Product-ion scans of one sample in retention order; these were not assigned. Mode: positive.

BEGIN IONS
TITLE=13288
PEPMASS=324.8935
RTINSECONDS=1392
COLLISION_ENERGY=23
274.8126 29
202.0778 100
171.3665 29
150.8188 25
130.7665 26
119.4713 29
116.7626 41
79.6367 30
64.2217 29
60.4916 27
59.6673 31
END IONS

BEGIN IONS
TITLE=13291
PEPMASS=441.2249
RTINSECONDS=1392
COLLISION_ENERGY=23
441.2244 100
362.7497 4
202.0778 20
173.7864 4
156.0989 4
129.0306 3
81.9115 4
73.0318 4
51.9903 4
END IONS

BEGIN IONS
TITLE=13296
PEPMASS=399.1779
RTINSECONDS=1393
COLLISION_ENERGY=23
399.1773 100
331.6296 2
308.3685 3
303.4830 2
252.5269 3
202.6995 2
202.0772 11
141.1911 2
121.5920 2
110.8350 2
70.7711 3
63.5399 2
54.1633 2
50.7243 2
END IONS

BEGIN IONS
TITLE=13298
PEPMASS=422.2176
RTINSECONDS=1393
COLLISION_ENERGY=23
202.0775 100
176.2296 16
79.1750 17
57.6108 17
57.1408 17
56.3796 15
50.0444 16
END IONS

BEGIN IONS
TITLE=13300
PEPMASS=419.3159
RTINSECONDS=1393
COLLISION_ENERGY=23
219.9773 34
202.0779 100
164.8209 37
164.0549 33
125.1694 35
102.0142 40
END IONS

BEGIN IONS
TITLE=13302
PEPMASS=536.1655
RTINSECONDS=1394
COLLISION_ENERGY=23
415.0374 55
299.0612 57
281.0519 26
221.2438 20
202.0775 100
END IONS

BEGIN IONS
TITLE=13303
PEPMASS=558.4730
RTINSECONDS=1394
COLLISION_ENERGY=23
536.9449 19
395.6829 23
202.0777 100
79.0853 20
END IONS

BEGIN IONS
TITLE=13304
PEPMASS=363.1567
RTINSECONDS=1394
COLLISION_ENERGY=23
363.1565 95
311.3721 21
295.0091 25
233.0538 38
203.0814 33
202.0780 100
75.8988 23
END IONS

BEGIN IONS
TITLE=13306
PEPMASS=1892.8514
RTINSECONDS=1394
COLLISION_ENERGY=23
1560.3453 29
1558.6318 29
950.6566 26
536.4907 30
451.0323 27
242.7975 31
215.2344 25
210.3651 24
202.0782 100
199.3928 23
194.7870 26
END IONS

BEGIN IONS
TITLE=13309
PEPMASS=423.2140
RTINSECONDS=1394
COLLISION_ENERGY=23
423.2142 100
396.3351 9
202.0780 45
73.0826 9
END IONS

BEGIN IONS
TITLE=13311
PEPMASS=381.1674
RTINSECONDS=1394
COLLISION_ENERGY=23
381.1674 100
355.7676 8
325.0267 7
300.2432 6
202.0776 36
174.0747 7
164.1344 6
164.1253 7
162.9575 6
154.0679 7
106.1220 5
END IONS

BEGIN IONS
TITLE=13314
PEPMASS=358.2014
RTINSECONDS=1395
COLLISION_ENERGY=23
358.2013 28
217.8905 30
202.0778 100
104.9598 27
68.9405 31
61.9459 24
END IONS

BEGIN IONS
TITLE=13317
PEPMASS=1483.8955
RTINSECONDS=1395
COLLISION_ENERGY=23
932.5107 25
558.7172 21
512.5125 24
455.0814 22
310.0699 23
202.0778 100
END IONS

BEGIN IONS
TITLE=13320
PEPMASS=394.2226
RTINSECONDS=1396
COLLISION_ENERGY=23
388.1841 46
370.0037 48
269.8248 37
206.2075 40
206.1501 41
203.0850 46
202.0776 100
192.9752 44
164.0092 39
56.9147 43
END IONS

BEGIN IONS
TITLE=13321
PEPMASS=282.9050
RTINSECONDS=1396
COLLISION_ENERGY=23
276.8368 17
202.0777 100
178.0015 18
100.8573 19
94.1126 19
88.9174 19
82.9642 22
62.9862 18
59.8895 21
END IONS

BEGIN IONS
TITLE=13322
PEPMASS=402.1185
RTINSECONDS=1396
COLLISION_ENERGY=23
389.2142 19
254.8448 22
202.0777 100
193.2245 19
139.0650 19
136.1731 20
60.0073 17
55.0522 18
END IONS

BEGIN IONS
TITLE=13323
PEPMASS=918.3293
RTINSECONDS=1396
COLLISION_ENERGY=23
873.1839 20
604.9205 20
420.2786 21
323.2075 19
236.2202 19
227.7966 18
202.0776 100
END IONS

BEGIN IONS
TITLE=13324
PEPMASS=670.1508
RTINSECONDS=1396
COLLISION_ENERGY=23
476.0905 21
422.7416 23
409.8415 20
401.2501 22
335.1740 21
256.2902 21
202.0775 100
85.9169 21
END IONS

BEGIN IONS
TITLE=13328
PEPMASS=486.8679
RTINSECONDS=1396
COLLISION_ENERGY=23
473.0626 19
428.6928 17
377.7108 18
202.0775 100
94.9475 19
55.9375 19
END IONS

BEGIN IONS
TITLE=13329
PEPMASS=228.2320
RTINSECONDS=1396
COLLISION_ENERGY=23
228.2327 100
202.0774 93
114.0807 18
110.0830 18
81.9176 17
58.0887 19
52.0733 18
END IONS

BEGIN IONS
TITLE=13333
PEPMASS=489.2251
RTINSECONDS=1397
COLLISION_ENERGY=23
489.2243 100
461.0205 7
418.9938 10
374.0005 7
202.0780 29
176.0544 8
155.1033 7
130.1137 7
93.0183 7
71.0988 9
END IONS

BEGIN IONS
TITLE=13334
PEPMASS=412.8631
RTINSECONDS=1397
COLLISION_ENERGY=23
382.1894 19
353.2335 20
278.2455 22
202.0773 100
186.1300 21
171.9277 18
155.0510 17
144.0770 19
81.9675 21
67.0533 18
66.0294 17
63.0803 16
52.9739 20
51.0368 19
END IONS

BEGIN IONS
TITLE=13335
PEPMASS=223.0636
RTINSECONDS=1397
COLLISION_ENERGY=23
223.0639 100
202.0779 60
164.0850 14
132.9470 16
END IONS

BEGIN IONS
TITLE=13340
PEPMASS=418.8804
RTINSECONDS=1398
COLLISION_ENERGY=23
383.3014 18
350.8904 21
282.9053 24
203.0824 19
202.0777 100
87.0636 18
END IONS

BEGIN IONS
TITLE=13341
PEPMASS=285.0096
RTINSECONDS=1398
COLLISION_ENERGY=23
239.7733 16
202.0777 100
172.0078 16
68.0283 17
50.0795 18
50.0527 16
50.0121 14
END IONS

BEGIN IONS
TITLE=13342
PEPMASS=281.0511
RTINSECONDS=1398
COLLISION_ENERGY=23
281.0515 26
258.1899 20
202.0777 100
111.9581 17
89.0034 19
END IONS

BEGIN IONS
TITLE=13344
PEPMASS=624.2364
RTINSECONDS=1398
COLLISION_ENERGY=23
541.4958 32
465.8085 32
295.1048 32
235.0352 33
224.0016 28
214.0032 29
202.0781 100
123.9784 30
101.0309 28
86.9083 31
END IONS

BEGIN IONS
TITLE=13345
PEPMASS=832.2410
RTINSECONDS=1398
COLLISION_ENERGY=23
661.8007 8
591.6147 8
526.8355 8
440.9716 7
429.0886 12
415.0390 17
355.0698 100
299.0616 26
281.0516 13
239.0953 18
227.8121 8
221.0848 20
202.0778 30
125.1503 7
END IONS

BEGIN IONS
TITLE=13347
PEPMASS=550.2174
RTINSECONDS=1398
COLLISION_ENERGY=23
425.0345 22
240.7462 27
202.0776 100
198.0104 23
82.0500 21
END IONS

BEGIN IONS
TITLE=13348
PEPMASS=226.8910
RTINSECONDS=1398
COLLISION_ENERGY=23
226.8909 27
221.3640 18
202.0775 100
144.4258 16
84.3212 18
75.8207 16
70.4370 17
70.2873 17
65.1287 16
63.2847 15
62.6387 15
56.6937 18
END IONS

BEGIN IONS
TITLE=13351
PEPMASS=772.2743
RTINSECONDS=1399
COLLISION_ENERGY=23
425.9041 26
408.3254 23
398.9632 26
216.1985 25
211.7681 26
203.0835 23
202.0779 100
184.0742 30
118.1466 27
102.0041 24
90.9767 31
END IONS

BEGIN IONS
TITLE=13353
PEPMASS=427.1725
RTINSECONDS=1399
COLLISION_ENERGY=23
427.1713 100
392.4240 16
363.2272 17
202.0776 74
201.0291 17
183.9897 16
177.1193 18
130.1169 18
120.0583 19
50.0801 16
END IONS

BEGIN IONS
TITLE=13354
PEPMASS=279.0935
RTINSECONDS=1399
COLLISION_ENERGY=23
279.0924 85
202.0780 100
153.6301 20
144.4569 18
141.4345 18
118.2062 17
103.4997 22
74.9472 17
60.7232 18
51.3034 23
END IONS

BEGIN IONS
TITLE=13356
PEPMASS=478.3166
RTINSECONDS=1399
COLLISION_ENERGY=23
421.5049 22
407.3264 22
387.4696 24
378.7671 25
284.1603 23
246.1189 24
202.0773 100
93.8709 20
83.1104 27
52.0656 23
END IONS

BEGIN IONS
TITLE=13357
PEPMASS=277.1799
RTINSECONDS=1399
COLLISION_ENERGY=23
277.1796 100
269.0651 8
209.9570 8
202.0779 34
101.0001 8
END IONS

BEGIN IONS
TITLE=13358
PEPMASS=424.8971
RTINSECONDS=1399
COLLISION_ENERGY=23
384.8632 17
343.0796 20
251.1043 17
202.0772 100
END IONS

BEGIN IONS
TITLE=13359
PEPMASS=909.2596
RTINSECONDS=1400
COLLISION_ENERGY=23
486.0605 22
230.4921 30
202.0780 100
195.1182 24
111.6678 22
108.4801 23
104.6142 24
END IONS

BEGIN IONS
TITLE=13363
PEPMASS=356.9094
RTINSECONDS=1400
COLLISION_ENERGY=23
287.0063 42
281.8135 30
240.8403 32
202.0775 100
159.0796 34
128.8338 31
91.0572 33
73.0466 33
END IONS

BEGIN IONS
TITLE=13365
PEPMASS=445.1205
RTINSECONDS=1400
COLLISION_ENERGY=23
359.0290 97
202.0778 100
61.9202 27
54.9774 29
END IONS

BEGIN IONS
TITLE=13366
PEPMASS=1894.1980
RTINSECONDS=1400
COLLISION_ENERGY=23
641.5405 32
346.5749 36
283.5978 34
262.8734 29
215.6423 30
202.0779 100
155.7910 28
END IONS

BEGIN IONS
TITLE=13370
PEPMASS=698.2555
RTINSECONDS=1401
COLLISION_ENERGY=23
647.2272 18
369.1205 32
334.7377 19
295.1026 44
265.1646 17
239.0958 21
202.0778 100
148.1823 21
91.8664 17
END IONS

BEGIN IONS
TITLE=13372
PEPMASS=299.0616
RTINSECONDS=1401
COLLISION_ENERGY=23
299.0621 24
243.2271 20
202.0772 100
176.0809 19
110.0096 18
66.9002 21
END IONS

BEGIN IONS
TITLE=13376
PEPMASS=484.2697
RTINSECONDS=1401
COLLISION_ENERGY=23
484.2737 39
265.3279 23
202.0777 100
139.8235 23
124.9311 23
END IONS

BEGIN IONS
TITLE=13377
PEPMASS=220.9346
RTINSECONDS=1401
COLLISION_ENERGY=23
202.0772 84
94.9268 16
90.9765 100
77.0170 15
56.8998 15
END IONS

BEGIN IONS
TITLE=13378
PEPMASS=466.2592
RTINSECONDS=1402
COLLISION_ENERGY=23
210.1450 25
202.0776 100
175.1946 22
120.1588 22
END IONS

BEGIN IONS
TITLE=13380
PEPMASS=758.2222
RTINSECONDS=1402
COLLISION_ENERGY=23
503.1069 63
429.0884 61
415.0366 48
359.0282 38
355.0702 54
341.0175 11
299.0616 100
295.1037 9
281.0504 34
239.0950 21
225.0428 8
221.0841 23
202.0780 18
167.0558 13
END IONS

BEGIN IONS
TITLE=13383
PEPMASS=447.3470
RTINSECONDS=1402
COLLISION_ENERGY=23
263.3615 31
214.9184 25
202.0775 100
126.5957 25
121.4144 27
93.1380 29
73.6870 28
68.2746 34
57.7303 23
END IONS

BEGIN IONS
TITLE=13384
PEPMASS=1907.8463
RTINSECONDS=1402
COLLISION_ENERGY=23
1622.2532 36
1159.8948 42
923.0138 36
668.5814 30
501.4112 30
279.4240 31
220.1765 31
205.2840 30
202.0778 100
172.3277 33
155.2008 27
END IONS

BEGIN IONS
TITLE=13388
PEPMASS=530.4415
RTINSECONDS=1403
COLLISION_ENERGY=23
323.3955 27
288.8124 28
265.1890 26
202.0780 100
122.1157 25
120.1391 24
END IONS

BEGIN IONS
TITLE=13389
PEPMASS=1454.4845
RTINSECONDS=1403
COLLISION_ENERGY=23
710.3138 24
458.7085 25
412.1702 25
316.2852 22
208.2130 21
202.0781 100
END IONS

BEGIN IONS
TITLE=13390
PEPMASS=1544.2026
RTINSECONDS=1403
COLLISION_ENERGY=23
1029.7191 25
1003.9872 26
852.3528 22
832.5178 21
558.1299 21
528.2800 22
505.4297 19
500.7113 20
394.4529 23
296.8117 22
264.6602 21
261.7019 21
230.5080 20
202.0776 100
END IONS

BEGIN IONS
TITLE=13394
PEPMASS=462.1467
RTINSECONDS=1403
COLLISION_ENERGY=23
266.3980 25
212.6866 26
202.0778 100
196.3304 24
130.7943 23
121.3908 25
115.9625 27
108.6354 25
80.2085 25
76.7189 27
54.3693 27
53.4609 28
END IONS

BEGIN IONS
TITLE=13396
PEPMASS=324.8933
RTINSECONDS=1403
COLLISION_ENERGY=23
302.0573 16
267.9669 18
256.9064 22
243.0031 17
202.0782 100
84.9003 16
65.8952 18
END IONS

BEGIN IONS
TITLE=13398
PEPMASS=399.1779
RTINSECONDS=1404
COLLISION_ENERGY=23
399.1776 100
244.8585 4
202.0773 13
118.9394 3
53.0093 3
52.0771 2
END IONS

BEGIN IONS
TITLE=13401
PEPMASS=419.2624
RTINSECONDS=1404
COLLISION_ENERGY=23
311.5673 21
202.0772 100
197.8234 19
177.7353 19
113.0283 19
107.4597 17
97.7748 22
67.2134 18
61.7678 20
61.3633 19
END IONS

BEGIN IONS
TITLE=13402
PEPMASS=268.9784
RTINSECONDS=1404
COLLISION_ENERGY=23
203.0853 29
202.0776 100
196.1932 24
154.8777 26
151.0152 31
145.8183 23
75.0673 26
74.0982 25
54.0022 24
END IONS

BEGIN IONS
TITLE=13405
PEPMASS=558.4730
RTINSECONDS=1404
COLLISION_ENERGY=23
514.6124 28
202.0777 100
187.1404 25
162.9694 23
146.0426 21
84.0880 21
68.9412 19
END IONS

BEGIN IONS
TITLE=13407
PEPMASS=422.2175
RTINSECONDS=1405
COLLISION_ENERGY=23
229.2091 29
202.0776 100
119.0479 25
59.9617 27
END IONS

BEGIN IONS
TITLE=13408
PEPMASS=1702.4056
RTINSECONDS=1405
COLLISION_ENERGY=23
1647.2986 24
1597.1830 23
1446.7206 23
1403.8007 26
848.9784 23
499.4295 22
278.4442 23
202.0777 100
END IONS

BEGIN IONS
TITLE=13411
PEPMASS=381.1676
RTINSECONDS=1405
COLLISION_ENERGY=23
381.1676 100
228.0776 7
203.0806 6
202.0774 34
85.0349 7
58.9719 8
END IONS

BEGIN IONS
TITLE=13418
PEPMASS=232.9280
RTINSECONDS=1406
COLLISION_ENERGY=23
202.0780 100
156.8179 21
126.0426 19
123.9268 19
99.0765 18
81.0229 21
80.9810 20
END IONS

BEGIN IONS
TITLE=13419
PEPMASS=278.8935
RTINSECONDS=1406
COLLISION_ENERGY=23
202.0771 100
141.1799 17
89.0700 15
83.0357 16
END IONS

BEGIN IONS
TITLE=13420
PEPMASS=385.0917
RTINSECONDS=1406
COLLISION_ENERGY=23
385.0911 100
374.2079 9
297.1902 9
202.0776 41
127.0537 9
120.9985 9
75.9139 8
END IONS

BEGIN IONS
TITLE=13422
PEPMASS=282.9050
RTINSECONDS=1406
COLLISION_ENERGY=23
238.9994 25
202.0780 100
123.8376 26
END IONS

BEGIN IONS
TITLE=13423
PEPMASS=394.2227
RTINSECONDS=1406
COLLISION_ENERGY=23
279.9481 22
202.0775 100
126.1045 23
END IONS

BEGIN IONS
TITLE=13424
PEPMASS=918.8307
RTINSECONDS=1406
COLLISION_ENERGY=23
711.5312 29
496.9661 24
484.6932 23
298.7316 24
202.0779 100
END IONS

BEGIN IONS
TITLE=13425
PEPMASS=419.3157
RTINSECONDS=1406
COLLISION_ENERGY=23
400.8209 38
350.8949 30
308.2356 29
283.1077 27
202.0776 100
163.0640 26
END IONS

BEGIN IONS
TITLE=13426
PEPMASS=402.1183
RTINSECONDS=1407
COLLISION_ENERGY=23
338.1007 25
219.0218 29
205.0228 28
202.0780 100
199.9702 27
179.0986 29
119.1058 30
93.8780 29
66.0457 28
END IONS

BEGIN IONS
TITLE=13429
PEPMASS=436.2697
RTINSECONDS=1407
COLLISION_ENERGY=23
356.1833 32
314.2991 25
308.2359 25
305.8708 28
214.9088 25
203.0818 29
202.0775 100
129.1577 27
64.9860 24
END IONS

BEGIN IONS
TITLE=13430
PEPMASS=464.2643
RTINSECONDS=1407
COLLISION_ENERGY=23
454.0013 20
352.0869 19
251.1205 21
241.7696 19
202.0780 100
195.9277 16
66.0259 18
END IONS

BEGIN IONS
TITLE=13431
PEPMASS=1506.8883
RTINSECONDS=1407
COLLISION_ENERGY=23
944.8840 36
850.0679 32
737.2413 29
527.6332 35
506.7310 31
431.1149 37
420.2194 30
287.9850 36
265.9569 31
263.8089 30
227.5599 29
218.0624 30
202.0779 100
156.0199 29
END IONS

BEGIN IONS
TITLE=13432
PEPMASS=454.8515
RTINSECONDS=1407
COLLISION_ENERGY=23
451.2735 14
419.2087 12
403.3092 14
386.8672 17
340.3174 15
330.2598 15
230.1472 12
202.0774 100
184.0634 14
123.9098 14
117.9363 15
117.1355 13
108.9476 14
67.9292 14
END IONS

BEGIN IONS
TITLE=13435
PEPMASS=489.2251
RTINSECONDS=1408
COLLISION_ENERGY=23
489.2243 100
395.0892 7
300.2804 7
230.7631 7
202.0780 21
103.0623 8
102.9432 7
END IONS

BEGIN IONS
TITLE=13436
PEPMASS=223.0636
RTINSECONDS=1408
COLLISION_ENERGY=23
223.0636 100
207.0330 21
202.0775 84
163.1680 15
131.0411 18
61.0880 17
58.0024 15
END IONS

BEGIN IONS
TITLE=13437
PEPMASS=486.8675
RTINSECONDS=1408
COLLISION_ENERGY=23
294.2755 21
202.0780 100
149.9015 22
119.0711 19
111.0179 19
96.1290 20
END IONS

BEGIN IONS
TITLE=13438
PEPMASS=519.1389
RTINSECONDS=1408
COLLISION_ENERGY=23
450.9879 26
447.9497 26
438.9125 21
415.0301 27
279.2028 24
220.0941 21
202.0774 100
105.0090 24
64.0555 21
END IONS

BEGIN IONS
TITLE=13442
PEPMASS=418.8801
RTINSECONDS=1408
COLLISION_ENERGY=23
352.8669 23
350.8914 20
257.0085 17
203.0818 23
202.0773 100
135.0337 17
129.1664 20
END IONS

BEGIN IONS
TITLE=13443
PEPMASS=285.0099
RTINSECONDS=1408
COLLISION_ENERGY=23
202.0776 100
83.9622 18
75.0903 19
62.8958 20
END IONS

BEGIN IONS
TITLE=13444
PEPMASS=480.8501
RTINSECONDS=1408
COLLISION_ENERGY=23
280.7291 24
253.0475 24
252.7610 27
202.0780 100
168.0704 23
94.9134 26
85.9515 27
70.9031 22
END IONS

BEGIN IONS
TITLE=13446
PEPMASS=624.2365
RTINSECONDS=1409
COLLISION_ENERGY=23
295.1025 36
202.9091 27
202.0780 100
154.1437 31
104.9080 23
86.8698 23
END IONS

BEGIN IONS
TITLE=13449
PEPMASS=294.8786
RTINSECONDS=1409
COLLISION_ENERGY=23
202.0775 100
164.9206 41
128.0716 20
93.0508 21
61.9518 22
END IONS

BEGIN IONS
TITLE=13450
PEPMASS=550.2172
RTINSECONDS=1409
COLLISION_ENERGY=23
341.2917 24
331.3075 17
306.9714 21
202.0779 100
172.8764 18
152.8131 22
END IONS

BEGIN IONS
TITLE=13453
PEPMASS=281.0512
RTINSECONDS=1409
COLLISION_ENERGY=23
260.1892 20
202.0780 100
111.0034 15
84.9541 18
60.0596 16
END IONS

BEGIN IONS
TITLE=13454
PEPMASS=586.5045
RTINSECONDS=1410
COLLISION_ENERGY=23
321.6465 34
256.0786 28
202.0776 100
181.0643 26
124.6423 30
70.5367 37
END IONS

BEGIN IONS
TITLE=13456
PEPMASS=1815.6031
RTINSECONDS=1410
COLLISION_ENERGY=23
1699.6573 31
1207.0050 24
966.1743 25
735.7666 20
661.5286 23
398.0603 23
323.8962 24
202.0774 100
END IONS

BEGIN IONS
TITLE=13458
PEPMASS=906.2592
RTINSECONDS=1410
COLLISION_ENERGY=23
430.3132 28
429.0881 49
420.1006 29
356.9440 30
355.0688 53
248.7276 27
202.0780 100
167.8038 26
END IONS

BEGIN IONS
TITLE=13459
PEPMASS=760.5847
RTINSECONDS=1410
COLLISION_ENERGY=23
505.1047 64
504.1087 26
503.1075 26
431.0864 59
430.0900 28
429.0894 32
417.0345 33
355.0713 30
301.0598 32
300.0623 41
299.0618 100
281.0515 33
202.0779 50
184.0736 24
END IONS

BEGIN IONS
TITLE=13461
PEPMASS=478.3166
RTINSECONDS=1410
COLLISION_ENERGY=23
449.8052 28
360.1503 24
266.8876 28
243.1794 24
202.0776 100
118.9673 22
73.0146 22
END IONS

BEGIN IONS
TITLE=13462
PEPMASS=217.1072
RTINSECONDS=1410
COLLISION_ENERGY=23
217.1065 87
202.0775 100
155.0703 51
83.0274 19
54.9621 18
END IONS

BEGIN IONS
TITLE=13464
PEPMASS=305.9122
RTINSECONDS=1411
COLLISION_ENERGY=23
294.6107 24
217.5852 22
202.0885 23
202.0778 100
130.8004 23
83.0169 20
70.5936 22
70.4306 23
61.8266 25
END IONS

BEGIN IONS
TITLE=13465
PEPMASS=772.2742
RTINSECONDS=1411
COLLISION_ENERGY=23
495.9101 19
437.9892 24
293.8839 20
221.0838 22
202.0779 100
80.9479 24
END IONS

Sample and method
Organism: Homo sapiens
Acquired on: Thermo Orbitrap Exploris 240
Treatment: HCMV infection (TB40/E-GFP)
Time: 24 hours post infection
Material: cultured fibroblast cells
Strain: HFF-hTERT fibroblasts
Sample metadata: sample source: Primary human fibroblast cells (HFF)
Dataset: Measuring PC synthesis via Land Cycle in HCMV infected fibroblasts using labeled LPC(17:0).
